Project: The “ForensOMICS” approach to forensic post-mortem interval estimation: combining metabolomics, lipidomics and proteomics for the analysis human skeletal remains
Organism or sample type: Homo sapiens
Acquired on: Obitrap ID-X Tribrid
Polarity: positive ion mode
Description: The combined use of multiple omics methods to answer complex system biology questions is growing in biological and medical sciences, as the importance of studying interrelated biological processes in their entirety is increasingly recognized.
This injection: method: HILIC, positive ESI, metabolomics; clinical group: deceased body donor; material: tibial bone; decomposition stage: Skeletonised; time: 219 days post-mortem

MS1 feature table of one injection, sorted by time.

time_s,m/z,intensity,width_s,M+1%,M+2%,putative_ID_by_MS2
53,130.159,1.4e6,6,-,-,
53,145.097,4.9e5,72,-,-,
54,126.055,6.4e5,4,-,-,C6H8NO2+
64,126.055,6.3e5,8,-,-,C6H8NO2+
65,130.159,1.6e6,14,-,-,
66,126.055,6.6e5,31,-,-,C6H8NO2+
92,130.159,1.1e6,28,-,-,
96,758.220,1.7e6,4,67,30,
96,750.405,1.3e6,5,49,61,
96,906.256,1.2e6,5,-,-,
96,850.249,1.1e6,4,68,57,
96,907.257,1.1e6,4,-,-,
96,908.246,1.0e6,5,87,54,
96,980.275,1.0e6,5,97,102,
96,834.221,8.6e5,5,-,-,
96,924.268,8.6e5,5,90,74,
96,836.218,7.5e5,4,44,20,
96,835.221,7.4e5,4,-,-,
96,761.201,7.1e5,5,71,41,
96,998.287,7.0e5,3,95,-,
96,792.603,6.3e5,4,51,15,
96,736.541,4.7e5,5,58,-,
96,721.505,2.0e7,5,52,12,
96,708.510,1.4e7,5,48,13,
96,684.201,2.4e6,5,62,40,
96,832.238,1.2e6,4,85,-,
96,776.230,1.2e6,5,79,53,
96,760.199,8.4e5,4,-,-,
96,934.637,3.3e5,5,-,-,
97,680.478,2.1e7,5,45,11,
97,663.452,1.7e7,5,47,11,
97,610.182,4.8e6,5,55,37,
97,647.457,4.2e6,5,-,-,
97,688.179,3.2e5,5,-,-,
98,173.462,5.2e5,4,-,-,
98,686.178,4.0e5,5,-,-,
98,687.179,3.3e5,5,-,-,
98,536.164,4.3e6,5,50,30,
98,648.460,2.0e6,5,24,-,
98,702.212,1.4e6,5,60,44,
98,471.104,7.9e5,4,25,56,
98,685.434,7.7e5,6,45,-,
98,666.462,3.6e5,5,-,-,
98,586.437,3.5e5,6,-,-,
99,628.193,1.5e6,6,55,38,
99,371.101,1.1e6,6,-,-,
100,554.174,9.3e5,6,49,36,
100,130.159,8.4e5,4,-,-,
101,372.101,3.4e5,5,-,-,
101,126.054,7.0e5,22,-,-,C6H8NO2+
101,463.130,4.0e5,4,45,-,C23H25F3N2O5S [M+H-2H2O]+
102,582.492,2.9e6,3,28,6,
102,538.466,2.7e6,4,28,7,
102,494.441,2.2e6,4,28,-,
102,415.042,1.9e6,6,14,56,
102,670.545,1.7e6,4,39,8,
102,698.576,1.5e6,5,36,-,
102,742.602,1.3e6,5,46,-,
102,654.550,1.3e6,5,45,-,
102,361.331,1.2e6,4,21,-,
102,450.414,1.2e6,4,26,-,
102,610.523,1.0e6,5,44,-,
102,433.388,9.3e5,4,19,-,
102,786.628,8.4e5,4,42,-,
102,756.617,7.6e5,5,31,-,
102,566.497,7.5e5,5,41,-,
102,712.591,6.6e5,6,45,-,
102,403.378,6.4e5,4,22,-,
102,800.643,6.3e5,5,49,-,
102,668.565,4.8e5,6,48,-,
102,874.643,4.8e5,4,43,-,
102,830.616,4.6e5,4,54,-,
102,858.648,4.6e5,4,70,-,
102,844.669,4.2e5,5,50,-,
102,830.655,4.2e5,5,52,-,
102,698.540,3.9e5,4,26,-,
102,726.570,3.5e5,6,50,-,
102,624.539,3.5e5,7,58,-,
102,770.596,3.3e5,6,71,-,
102,552.482,3.7e6,6,31,7,
102,480.425,3.4e6,5,27,-,
102,508.456,3.3e6,4,32,5,
102,626.518,2.6e6,3,35,8,
102,436.399,2.5e6,4,26,-,
102,464.430,2.0e6,4,29,-,
102,375.347,1.8e6,3,25,-,
102,419.373,1.5e6,4,27,-,
102,338.341,1.5e6,4,26,-,FA 22:1 amide; C22H43NO [M+H]+
102,466.409,1.3e6,4,23,-,
102,392.373,1.2e6,4,21,-,
102,358.979,1.2e6,3,10,55,
102,420.404,1.2e6,4,27,-,
102,422.383,1.0e6,4,19,-,
102,510.435,9.9e5,3,34,-,
102,651.471,7.9e5,6,-,-,
102,405.357,7.5e5,3,25,-,
102,548.407,7.0e5,6,62,-,
102,526.394,6.1e5,8,54,-,
102,447.404,6.0e5,3,31,-,
102,512.378,5.4e5,5,-,-,
102,946.700,5.0e5,4,52,-,
102,990.727,4.8e5,3,55,-,
102,592.934,4.7e5,6,-,-,
102,814.622,4.5e5,4,54,-,
102,902.674,4.4e5,3,35,-,
102,786.591,4.1e5,3,43,-,
102,742.565,3.5e5,4,43,-,
102,325.224,3.5e5,5,-,-,
102,962.695,3.4e5,5,-,-,
103,502.315,6.6e6,5,33,6,
103,543.341,5.4e6,5,35,6,
103,570.420,7.2e5,7,69,-,
103,347.315,5.7e5,6,29,-,
103,534.391,4.8e5,6,-,-,
103,155.046,4.2e5,5,-,-,
103,691.464,3.3e5,5,-,-,
104,485.289,6.7e6,5,33,8,C29H41O6+
104,530.346,4.7e6,6,30,6,
104,596.508,4.6e6,6,36,8,
104,267.171,3.6e6,5,14,-,
104,524.451,3.5e6,6,29,6,
104,211.109,1.1e6,5,8,-,
104,714.571,7.8e5,4,43,-,
104,408.368,7.4e5,6,23,-,
104,554.461,6.8e5,5,36,-,
104,636.459,6.1e5,7,-,-,
104,378.358,5.3e5,6,-,-,
104,364.341,5.2e5,6,-,-,
104,391.341,4.9e5,5,-,-,
104,557.438,4.2e5,4,-,-,
104,758.596,4.0e5,4,-,-,
104,598.487,3.6e5,5,-,-,
104,529.406,3.5e5,3,-,-,
104,918.669,3.4e5,5,60,-,
104,507.270,6.0e5,5,33,-,
104,652.475,4.2e5,6,-,-,
104,354.336,3.7e5,6,-,-,
105,669.482,4.3e5,6,48,-,
105,684.560,6.8e6,6,43,9,
105,640.534,6.1e6,6,40,8,
105,568.477,3.8e6,7,30,6,
105,394.352,2.6e6,5,25,-,
105,333.299,1.8e6,5,21,-,
105,377.326,1.6e6,5,17,-,
105,350.326,1.6e6,5,26,39,
105,319.283,1.0e6,5,23,-,
105,452.394,1.0e6,6,-,-,
105,496.420,8.6e5,6,-,-,
105,592.433,7.3e5,6,-,-,
105,600.430,5.3e5,6,70,-,
105,578.416,4.3e5,9,81,-,
105,680.987,3.3e5,8,-,-,
105,776.472,3.3e5,6,45,-,
106,612.503,4.0e6,7,32,10,
106,438.378,3.1e6,5,23,5,
106,380.337,1.1e6,5,26,-,
106,363.310,8.3e5,4,16,-,
106,614.446,8.1e5,7,57,-,
106,336.310,7.5e5,5,16,-,
106,305.268,6.4e5,5,17,-,
106,458.347,5.7e5,5,29,-,
106,151.096,5.3e5,6,-,-,
106,370.295,5.2e5,5,27,-,
106,556.404,4.6e5,7,-,-,
106,414.321,4.4e5,5,30,-,
106,636.961,4.1e5,8,-,-,
106,496.384,3.7e5,6,-,-,
106,424.363,1.5e6,5,24,-,
106,277.127,4.4e5,3,-,-,
106,328.320,4.3e5,3,-,-,
106,307.247,3.6e5,5,-,-,
106,203.091,3.3e5,3,-,-,
107,728.587,6.8e6,6,44,10,
107,773.616,4.0e6,6,-,-,
107,482.404,3.1e6,6,28,6,
107,468.389,1.6e6,6,27,-,
107,291.252,8.8e5,5,19,-,
107,502.373,6.0e5,6,30,-,
107,540.446,5.9e5,6,30,-,
107,336.325,5.3e5,6,29,-,
107,622.443,4.4e5,7,58,-,
107,584.472,4.0e5,6,-,-,
107,300.289,4.0e5,6,-,-,Palmitoylethanolamide; C18H37NO2 [M+H]+
107,644.457,4.0e5,7,-,-,
107,308.279,3.8e5,5,-,-,
107,820.497,3.3e5,6,44,-,
107,628.383,3.3e5,6,33,-,
108,656.529,4.3e6,6,33,7,
108,526.430,3.0e6,6,22,4,
108,249.205,1.4e6,5,15,-,
108,658.472,6.9e5,8,51,-,
108,546.399,6.2e5,6,35,-,
108,628.498,4.8e5,6,-,-,
108,513.418,4.3e5,5,-,-,
109,772.613,9.1e6,6,-,-,
109,774.619,1.2e6,6,16,-,
109,908.550,3.3e5,6,-,-,
109,716.550,3.2e5,6,-,-,
109,816.638,1.2e7,6,47,15,
109,700.555,5.2e6,6,38,-,
110,483.376,1.3e7,6,57,-,
110,860.664,1.2e7,6,50,17,
110,744.582,6.7e6,6,41,10,
110,395.363,3.5e6,4,31,-,
110,570.456,3.2e6,5,25,-,
110,614.482,3.0e6,4,30,5,
110,658.508,2.0e6,5,30,8,
110,512.414,1.8e6,5,-,-,
110,556.440,1.8e6,5,19,-,
110,600.466,1.5e6,4,23,-,
110,453.416,1.2e6,3,33,-,
110,506.893,1.2e6,8,-,-,
110,644.493,1.0e6,6,40,-,
110,474.863,9.1e5,5,51,-,
110,804.487,8.0e5,6,40,-,
110,760.461,7.6e5,5,49,-,
110,848.513,7.6e5,6,-,-,
110,716.435,6.9e5,5,43,-,
110,293.195,6.2e5,3,-,-,
110,590.425,6.1e5,5,-,-,
110,672.524,5.2e5,5,-,-,
110,702.498,4.8e5,9,-,-,
110,672.409,4.6e5,6,-,-,
110,703.537,4.5e5,3,-,-,
110,532.383,4.1e5,5,46,-,
110,634.451,3.9e5,5,43,-,
110,688.482,3.8e5,5,57,-,
110,217.161,3.6e5,6,-,-,C12H25OS+
110,541.417,3.5e5,4,-,-,
110,724.511,3.5e5,9,93,-,
110,832.633,8.1e6,6,45,13,
110,788.607,7.2e6,7,52,10,
110,469.360,5.4e6,9,23,-,
110,519.390,4.6e5,7,-,-,
111,904.691,1.4e7,7,52,15,
111,948.717,1.1e7,7,54,18,
111,173.459,1.7e6,2,-,-,
111,228.195,1.2e6,6,14,-,
111,878.665,1.2e6,7,23,-,
111,496.875,9.3e5,8,60,-,
111,746.560,8.7e5,6,40,-,
111,688.519,6.1e5,6,37,-,
111,541.403,3.4e5,7,-,-,
112,892.539,3.8e5,7,-,-,
113,505.389,2.3e7,8,56,-,
113,681.493,1.4e7,5,63,-,
113,659.981,1.0e7,6,-,-,
113,992.743,1.0e7,6,57,21,
113,876.659,9.0e6,7,48,-,
113,702.534,1.2e6,6,-,-,
113,484.880,5.0e5,7,-,-,
113,507.394,4.4e5,4,-,-,
113,849.516,3.4e5,7,-,-,
113,703.506,1.1e7,5,75,-,
113,725.519,1.0e7,5,81,-,
113,623.451,8.8e6,5,70,-,
113,645.464,8.1e6,5,75,-,
113,920.685,7.4e6,7,49,18,
113,656.399,4.5e5,6,-,-,
114,527.401,3.6e7,8,55,-,
114,469.862,2.9e6,8,-,-,
114,173.462,1.5e6,3,-,-,
114,549.414,4.8e7,4,65,-,
114,491.373,1.6e7,8,62,-,
114,747.532,9.4e6,5,79,-,
114,667.477,7.3e6,5,84,-,
114,964.712,6.9e6,7,54,15,
114,689.490,6.2e6,5,103,-,
114,518.888,1.2e6,3,-,-,
114,540.901,9.7e5,5,-,-,
114,482.860,9.7e5,3,-,-,
114,460.847,7.4e5,4,-,-,
114,519.041,6.4e5,3,69,-,
114,790.586,5.3e5,5,-,-,
114,732.545,4.5e5,6,-,-,
114,936.565,4.2e5,9,42,-,
114,612.373,4.1e5,6,-,-,
114,477.357,3.4e5,9,-,-,
115,769.545,6.8e6,4,92,-,
115,504.873,6.4e5,5,-,-,
116,571.427,6.0e7,3,65,-,
116,513.386,2.2e7,4,52,-,
116,711.503,5.2e6,4,97,-,
116,733.516,4.5e6,3,84,-,
116,791.558,3.8e6,4,108,-,
116,755.529,3.4e6,3,76,-,
116,813.571,3.0e6,3,93,-,
116,533.717,2.3e6,4,85,-,
116,563.067,1.9e6,5,107,-,
116,700.425,5.4e5,6,-,-,
116,607.455,5.2e5,5,-,-,
116,834.611,4.1e5,3,-,-,
116,593.440,6.0e7,5,70,-,
116,535.399,2.7e7,4,60,-,
116,548.392,2.2e6,3,119,-,
116,835.584,1.9e6,5,77,-,
116,777.542,1.8e6,5,36,-,
116,577.742,1.4e6,5,107,-,
116,857.597,9.8e5,5,79,-,
116,524.373,9.1e5,3,78,-,
116,562.915,7.6e5,5,37,-,
116,499.370,5.8e5,5,-,-,
116,526.886,5.7e5,6,-,-,
116,629.970,5.2e5,3,-,-,
116,559.418,4.3e5,5,-,-,
116,744.452,3.6e5,7,71,-,
117,557.913,1.6e7,5,-,-,
117,539.383,8.2e5,3,-,-,
117,606.939,7.7e5,5,-,-,
117,584.926,6.3e5,3,-,-,
117,879.610,5.4e5,5,-,-,
117,548.898,4.6e5,5,-,-,
117,543.339,3.2e5,3,-,-,
117,553.723,9.7e5,5,-,-,
118,570.911,4.7e5,2,-,-,
118,637.466,1.0e8,3,70,-,
118,615.453,7.5e7,4,68,-,
118,601.438,5.1e7,3,68,-,
118,579.425,4.7e7,3,63,-,
118,557.412,2.8e7,5,24,-,
118,778.044,1.7e6,5,15,-,
118,558.916,1.5e6,5,-,-,
118,799.555,1.0e6,5,84,-,
118,821.568,1.0e6,2,77,-,
118,568.399,1.0e6,3,-,-,
118,607.093,9.3e5,3,88,-,
118,543.396,9.2e5,3,53,-,
118,880.111,8.7e5,5,-,-,
118,673.492,8.3e5,3,78,-,
118,539.048,8.1e5,5,-,-,
118,583.074,7.7e5,2,75,-,
118,621.768,7.2e5,2,112,-,
118,843.581,6.1e5,2,76,-,
118,521.383,5.9e5,3,40,-,
118,262.062,5.8e5,4,-,-,
118,901.623,5.5e5,3,107,-,
118,695.507,5.5e5,5,-,-,
118,628.953,5.4e5,2,-,-,
118,858.600,5.3e5,6,-,-,
118,629.469,5.2e5,5,-,-,
118,568.733,4.7e5,6,96,-,
118,788.477,4.5e5,3,79,-,
118,880.613,4.4e5,4,-,-,
118,923.637,4.1e5,3,-,-,
118,470.349,3.5e5,3,-,-,
118,597.749,3.5e5,2,75,-,
119,659.480,8.2e7,3,73,-,
119,592.418,1.2e6,5,92,-,
119,565.409,9.3e5,5,60,-,
119,554.058,7.0e5,5,64,-,
119,679.992,4.3e5,3,-,-,
119,651.119,3.8e5,2,-,-,
119,636.445,3.7e5,6,150,-,
119,539.717,3.3e5,5,-,-,
120,672.979,6.5e5,3,-,-,
120,650.966,6.3e5,3,-,-,
121,681.493,7.4e7,5,75,-,
121,645.464,4.6e7,3,65,-,
121,623.451,3.6e7,5,72,-,
121,173.460,1.9e6,7,-,-,
121,587.422,1.1e6,3,41,-,
121,251.184,9.2e5,6,13,-,
121,718.023,5.3e5,2,-,-,
121,326.377,5.2e5,4,-,-,
121,614.938,4.6e5,4,-,-,
121,612.759,4.0e5,2,-,-,
121,703.506,6.7e7,4,75,-,
121,694.993,5.6e5,4,-,-,
121,636.951,5.3e5,3,-,-,
122,667.477,4.0e7,4,76,-,
122,739.532,5.5e5,7,85,-,
122,658.966,3.7e5,5,-,-,
122,725.519,6.1e7,4,79,-,
122,609.435,8.6e5,3,67,-,
122,717.518,4.7e5,5,-,-,
124,689.490,3.1e7,4,72,-,
124,173.459,1.6e6,2,-,-,
124,739.016,7.1e5,2,-,-,
124,631.448,6.8e5,4,61,-,
124,761.545,5.8e5,4,53,-,
124,717.004,5.7e5,4,-,-,
124,680.979,4.4e5,5,-,-,
124,491.308,4.4e5,4,-,-,
124,469.294,3.2e5,6,-,-,
124,769.544,5.6e7,3,82,-,
124,747.532,5.0e7,4,79,-,
124,711.503,3.8e7,3,78,-,
124,653.461,9.1e5,4,81,-,
124,513.321,3.6e5,4,-,-,
125,733.516,3.8e7,3,79,-,
125,791.558,3.8e7,5,83,-,
125,519.041,4.7e6,4,80,-,
125,675.475,7.8e5,3,86,-,
125,806.075,4.8e5,3,-,-,
125,533.717,1.6e7,3,78,-,
125,226.179,1.5e6,3,11,-,
126,755.529,2.3e7,5,85,-,
126,548.392,2.1e7,4,82,-,
126,509.697,2.6e6,2,58,-,
126,528.041,6.0e5,5,110,-,
